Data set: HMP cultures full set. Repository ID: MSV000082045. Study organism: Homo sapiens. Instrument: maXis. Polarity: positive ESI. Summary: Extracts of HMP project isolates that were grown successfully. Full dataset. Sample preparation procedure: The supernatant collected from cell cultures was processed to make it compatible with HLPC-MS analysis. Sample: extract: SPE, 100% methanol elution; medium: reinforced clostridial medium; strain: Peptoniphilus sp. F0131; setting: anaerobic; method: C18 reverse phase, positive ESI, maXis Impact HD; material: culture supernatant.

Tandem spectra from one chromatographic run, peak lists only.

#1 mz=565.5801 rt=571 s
strong (>30%): 281.3042 282.2880 299.3127 309.3360 310.3171 327.3452 565.5801
medium (5-30%): 283.2853 311.3184 328.3471

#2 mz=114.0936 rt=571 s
strong (>30%): 114.0936
medium (5-30%): 95.0620 96.0861 97.0882

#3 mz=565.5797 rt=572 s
strong (>30%): 282.2859 299.3145 309.3340 310.3188 327.3461 565.5811
medium (5-30%): 281.3041 283.2875 311.3240 328.3458

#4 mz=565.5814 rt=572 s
strong (>30%): 281.3008 282.2864 299.3123 310.3181 327.3447 565.5805
medium (5-30%): 283.2897 309.3328 311.3207 328.3475

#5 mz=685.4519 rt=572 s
strong (>30%): 685.4520
weak (<5%): 115.0766 169.0042 187.1517 197.0876 391.2004 445.3484 495.2742 553.3337 665.4703

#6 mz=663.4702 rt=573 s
strong (>30%): 327.0861 383.1493 439.2146 495.2799 607.4073 663.4692
medium (5-30%): 251.0531 440.2179 551.3431 608.4115

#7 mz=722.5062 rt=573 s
strong (>30%): 495.2740 663.4683 685.4497
medium (5-30%): 327.0878 383.1472 439.2129 551.3413 607.4019 664.4715 686.4567

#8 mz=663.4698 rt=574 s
strong (>30%): 327.0821 383.1518 439.2152 495.2806 551.3416 607.4083 608.4071 663.4678
medium (5-30%): 251.0504 496.2823

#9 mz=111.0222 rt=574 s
strong (>30%): 79.0011 83.9980 88.0061 92.0557 97.0126
medium (5-30%): 89.0012 93.0025 98.0095 101.0151 108.0147

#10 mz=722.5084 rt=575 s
strong (>30%): 439.2139 495.2782 663.4695 685.4504 686.4527
medium (5-30%): 327.0855 496.2804 551.3390 607.4086 664.4720

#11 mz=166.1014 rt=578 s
strong (>30%): 124.0907 125.0850 166.1029
medium (5-30%): 83.0635 108.0840 112.1164 120.0833 123.0690 126.0671 137.0990

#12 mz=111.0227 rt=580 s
strong (>30%): 78.9995 88.0069 97.0114
medium (5-30%): 83.9910 92.9838 93.0033 93.0470 101.0126 106.0141 109.0220

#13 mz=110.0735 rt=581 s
strong (>30%): 88.0061 97.0126 110.0737
medium (5-30%): 79.0041 79.9972 83.0650 100.9482

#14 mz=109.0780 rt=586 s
strong (>30%): 109.0770
medium (5-30%): 79.0028 88.0075 97.0096 107.0204

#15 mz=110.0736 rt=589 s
strong (>30%): 88.0052 97.0123 110.0747
medium (5-30%): 77.9997 78.9983 89.0070 99.0221

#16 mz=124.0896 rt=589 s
strong (>30%): 124.0890
weak (<5%): 83.0611 84.0662 96.0592 106.0739 107.0657 116.9753 117.9467

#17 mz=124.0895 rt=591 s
strong (>30%): 124.0895
weak (<5%): 83.0650 84.0462 105.9565 107.0616 109.0450

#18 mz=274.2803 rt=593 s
strong (>30%): 274.2813
medium (5-30%): 88.0785 107.9697 175.1225 188.1495 216.1186 231.0811 231.1362 258.1455

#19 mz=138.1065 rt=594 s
strong (>30%): 138.1037
medium (5-30%): 82.0663 94.0646 95.0590 97.0636 98.0677 99.0631 107.0523 108.0857 109.0379

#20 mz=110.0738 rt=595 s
strong (>30%): 110.0729
medium (5-30%): 79.0002 88.0055 93.0473 93.0713

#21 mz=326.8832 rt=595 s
strong (>30%): 90.9788
medium (5-30%): 124.0983 160.9521 243.8897 252.2003 265.1494 284.8098 298.1824 309.2739 325.2056

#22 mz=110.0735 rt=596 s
strong (>30%): 110.0737
medium (5-30%): 93.0451
weak (<5%): 88.0032 106.0038 106.0142

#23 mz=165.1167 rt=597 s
strong (>30%): 165.1174
medium (5-30%): 82.0620 83.0624 120.0823 124.0894 125.0816 147.0921 147.1194 148.0891 149.0849

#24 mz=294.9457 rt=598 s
strong (>30%): 90.9779 158.9678
medium (5-30%): 85.1029 111.1186 136.0878 159.9731 223.1022 226.9589 254.2881 293.1759

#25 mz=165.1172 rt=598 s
strong (>30%): 165.1178
medium (5-30%): 83.0627 107.0617 120.0817 123.0988 124.0896 125.0863 148.0914 149.0858 151.1174

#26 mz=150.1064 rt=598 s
strong (>30%): 109.0773 150.1038
medium (5-30%): 80.9485 107.0631 108.0556 110.0739 123.0930 136.0976

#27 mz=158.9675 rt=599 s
strong (>30%): 90.9792
medium (5-30%): 116.0832 133.0732 141.0246 150.9594

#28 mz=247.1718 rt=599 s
strong (>30%): 124.0891
medium (5-30%): 125.0902 148.0843 165.1142 174.0832 202.1426 206.1435
weak (<5%): 120.0909 173.0806 207.1587

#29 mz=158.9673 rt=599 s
strong (>30%): 90.9779
medium (5-30%): 92.0492 115.0564 133.0835 144.0696

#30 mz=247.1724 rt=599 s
strong (>30%): 124.0896 125.0926 247.1709
medium (5-30%): 83.0622 146.1026 148.0944 188.1217 189.1206 206.1437 211.1038

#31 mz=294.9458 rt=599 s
strong (>30%): 90.9793 158.9664
medium (5-30%): 97.1029 139.1095 176.1114 186.2264 226.9599 235.2471 247.1882 293.1578

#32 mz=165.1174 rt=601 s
strong (>30%): 165.1165
medium (5-30%): 83.0621 84.0556 107.0603 108.0440 120.0775 124.0844 125.0845 148.0898 150.1037

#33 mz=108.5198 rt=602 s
strong (>30%): 77.9995 87.0053
medium (5-30%): 79.0011 82.9988 83.9957 86.0075 88.0063 93.0085 96.0127 97.0078
